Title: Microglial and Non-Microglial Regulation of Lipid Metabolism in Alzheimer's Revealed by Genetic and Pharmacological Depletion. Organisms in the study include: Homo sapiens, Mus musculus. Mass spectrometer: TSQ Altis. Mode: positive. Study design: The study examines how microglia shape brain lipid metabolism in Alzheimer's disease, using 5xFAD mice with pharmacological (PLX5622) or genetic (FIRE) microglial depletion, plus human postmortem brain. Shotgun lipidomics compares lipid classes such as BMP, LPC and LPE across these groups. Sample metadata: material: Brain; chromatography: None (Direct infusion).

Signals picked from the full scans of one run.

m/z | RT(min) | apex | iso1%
919.6 | 5.39 | 3.5e5 | -
660.1 | 5.39 | 3.1e5 | -
865.8 | 5.39 | 3.0e5 | 83
684.7 | 5.39 | 2.4e5 | -
697.9 | 5.39 | 2.2e5 | -
717.4 | 5.40 | 3.3e5 | -
608.7 | 5.40 | 3.0e5 | -
953.0 | 5.40 | 2.4e5 | -
926.6 | 5.42 | 3.4e5 | -
655.6 | 5.42 | 3.4e5 | -
691.0 | 5.42 | 3.4e5 | -
824.0 | 5.42 | 3.0e5 | -
869.9 | 5.42 | 2.7e5 | -
896.8 | 5.42 | 2.5e5 | -
715.3 | 5.42 | 2.4e5 | -
969.5 | 5.42 | 2.4e5 | -
885.0 | 5.42 | 2.0e5 | -
731.2 | 5.43 | 3.3e5 | -
620.5 | 5.43 | 2.9e5 | -
890.0 | 5.43 | 2.7e5 | -
881.8 | 5.43 | 2.7e5 | -
995.5 | 5.43 | 2.6e5 | -
956.4 | 5.43 | 2.5e5 | -
861.1 | 5.44 | 3.1e5 | -
656.6 | 5.44 | 3.0e5 | -
864.3 | 5.44 | 2.6e5 | -
996.8 | 5.44 | 2.6e5 | -
851.0 | 5.44 | 2.5e5 | -
924.8 | 5.44 | 2.4e5 | -
613.4 | 5.47 | 3.7e5 | -
913.4 | 5.47 | 3.1e5 | -
667.8 | 5.47 | 3.1e5 | -
910.0 | 5.47 | 2.9e5 | -
977.4 | 5.47 | 2.6e5 | -
629.8 | 5.47 | 2.5e5 | -
998.4 | 5.47 | 2.3e5 | -
983.0 | 5.47 | 2.1e5 | -
616.7 | 5.48 | 3.7e5 | -
624.0 | 5.48 | 3.4e5 | -
728.0 | 5.48 | 3.3e5 | -
829.9 | 5.48 | 3.1e5 | -
916.3 | 5.48 | 3.1e5 | -
956.9 | 5.48 | 2.8e5 | -
937.1 | 5.48 | 2.8e5 | -
846.2 | 5.50 | 3.6e5 | -
712.7 | 5.50 | 3.4e5 | -
871.4 | 5.50 | 3.3e5 | -
604.5 | 5.50 | 3.2e5 | -
958.4 | 5.50 | 3.0e5 | -
877.3 | 5.50 | 2.9e5 | -
960.2 | 5.50 | 2.9e5 | 92
944.1 | 5.50 | 2.0e5 | -
927.0 | 5.50 | 1.8e5 | -
844.2 | 5.51 | 3.5e5 | -
951.2 | 5.51 | 2.9e5 | -
625.7 | 5.51 | 2.8e5 | -
973.0 | 5.51 | 2.7e5 | -
826.9 | 5.51 | 2.5e5 | -
934.9 | 5.51 | 2.2e5 | -
698.9 | 5.52 | 3.3e5 | 51
893.5 | 5.52 | 3.2e5 | -
610.9 | 5.52 | 3.1e5 | -
685.3 | 5.52 | 2.8e5 | -
982.6 | 5.52 | 2.5e5 | -
979.1 | 5.52 | 2.4e5 | -
970.2 | 5.52 | 2.3e5 | 98
884.2 | 5.54 | 2.7e5 | -
683.9 | 5.54 | 2.6e5 | -
873.9 | 5.55 | 3.2e5 | -
612.2 | 5.55 | 2.8e5 | -
837.0 | 5.55 | 2.8e5 | -
670.1 | 5.55 | 2.8e5 | -
992.6 | 5.55 | 2.7e5 | -
965.9 | 5.55 | 2.3e5 | -
643.9 | 5.56 | 3.5e5 | -
639.7 | 5.56 | 3.3e5 | -
936.6 | 5.56 | 3.1e5 | -
847.1 | 5.56 | 3.1e5 | -
887.9 | 5.56 | 2.8e5 | -
957.2 | 5.56 | 2.7e5 | -
902.3 | 5.56 | 2.3e5 | -
953.5 | 5.58 | 3.3e5 | -
619.4 | 5.58 | 3.2e5 | -
649.0 | 5.58 | 3.2e5 | -
864.6 | 5.58 | 2.9e5 | -
984.2 | 5.58 | 2.1e5 | -
640.8 | 5.59 | 3.7e5 | -
688.6 | 5.59 | 3.6e5 | -
653.4 | 5.59 | 3.6e5 | -
647.5 | 5.59 | 3.2e5 | -
952.5 | 5.59 | 2.7e5 | -
898.1 | 5.59 | 2.6e5 | -
628.0 | 5.59 | 2.5e5 | -
617.2 | 5.60 | 3.5e5 | -
716.6 | 5.60 | 3.2e5 | -
996.5 | 5.60 | 3.1e5 | -
922.7 | 5.60 | 3.0e5 | -
955.2 | 5.60 | 2.9e5 | -
990.7 | 5.60 | 2.8e5 | -
941.2 | 5.60 | 2.5e5 | -
